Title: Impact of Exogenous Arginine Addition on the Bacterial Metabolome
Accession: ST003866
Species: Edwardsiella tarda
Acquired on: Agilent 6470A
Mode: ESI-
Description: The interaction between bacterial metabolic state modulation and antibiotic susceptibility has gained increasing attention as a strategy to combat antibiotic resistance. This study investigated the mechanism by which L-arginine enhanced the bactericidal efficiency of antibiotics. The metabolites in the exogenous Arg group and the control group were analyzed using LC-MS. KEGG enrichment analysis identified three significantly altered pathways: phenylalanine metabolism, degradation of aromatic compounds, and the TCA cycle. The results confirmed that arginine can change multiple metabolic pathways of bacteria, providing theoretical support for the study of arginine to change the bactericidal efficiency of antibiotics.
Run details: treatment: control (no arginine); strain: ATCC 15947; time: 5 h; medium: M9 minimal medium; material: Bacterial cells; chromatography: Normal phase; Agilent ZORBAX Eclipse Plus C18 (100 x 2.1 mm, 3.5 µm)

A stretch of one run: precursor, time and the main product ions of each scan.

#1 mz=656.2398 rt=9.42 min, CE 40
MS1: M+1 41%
mz,intensity
59.0389,5
78.9579,17
112.9845,30
152.9951,7
196.0370,18
218.7716,10
218.7940,32
218.8168,17
248.9604,13
255.2326,100
316.9478,9
452.2782,55
520.2676,26

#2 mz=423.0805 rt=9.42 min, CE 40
mz,intensity
78.9578,15
110.9840,10
167.0104,12
168.0138,4
185.0210,3
253.2171,42
254.2206,100
255.2232,34

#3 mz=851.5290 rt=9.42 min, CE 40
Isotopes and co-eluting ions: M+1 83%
mz,intensity
78.9578,15
197.8633,8
224.8200,13
253.2171,100
421.2363,77

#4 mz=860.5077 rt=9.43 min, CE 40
mz,intensity
78.9578,47
112.9845,53
152.9954,44
178.9603,23
196.0370,28
227.2014,38
253.2170,29
255.2331,48
267.2334,100
395.2221,38
421.2369,27
452.2776,25
464.2812,96
768.4445,26

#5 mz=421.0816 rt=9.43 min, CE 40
mz,intensity
78.9578,8
110.9840,6
167.0104,10
185.0207,2
218.2647,3
253.2172,100
254.2201,4

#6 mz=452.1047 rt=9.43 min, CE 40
mz,intensity
78.9577,14
140.0107,5
196.0370,8
255.2327,100
256.2361,3

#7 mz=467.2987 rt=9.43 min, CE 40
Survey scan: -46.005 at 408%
mz,intensity
78.9578,38
80.9620,5
154.0258,5
196.0361,3
197.0403,4
198.0421,6
210.0526,7
211.0572,4
218.7893,4
218.8094,7
218.8297,5
255.2328,36
256.2361,100
267.2326,16
268.2362,52
269.2395,29
270.2416,42
421.2353,3

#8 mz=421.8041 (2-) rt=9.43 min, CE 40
mz,intensity
78.9577,7
110.9839,6
167.0105,10
185.0210,2
253.2171,100
254.2203,12

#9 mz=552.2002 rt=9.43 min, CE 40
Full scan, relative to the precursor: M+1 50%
mz,intensity
78.9578,100
99.9245,16
115.9194,13
141.9596,11
152.9946,69
167.0096,10
178.8831,12
179.8916,16
196.8945,25
217.7724,18
217.7981,55
227.2019,11
255.2325,48
409.2370,11
506.1939,8
516.1829,13
534.1972,7
552.2051,62

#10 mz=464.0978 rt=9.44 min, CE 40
mz,intensity
78.9577,15
140.0105,5
196.0371,8
214.0481,2
267.2328,100

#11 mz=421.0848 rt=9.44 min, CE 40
mz,intensity
78.9578,12
110.9839,8
167.0104,9
185.0208,2
253.2170,100

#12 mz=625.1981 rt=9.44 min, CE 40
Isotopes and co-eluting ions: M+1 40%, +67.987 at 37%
mz,intensity
78.9578,14
110.9839,7
112.9844,15
116.9271,2
152.9947,9
167.0100,13
185.0208,4
253.1862,3
253.2169,100
254.2194,5
267.2330,7
321.2022,4
357.1682,2
421.2355,47
422.2356,4
489.2229,27
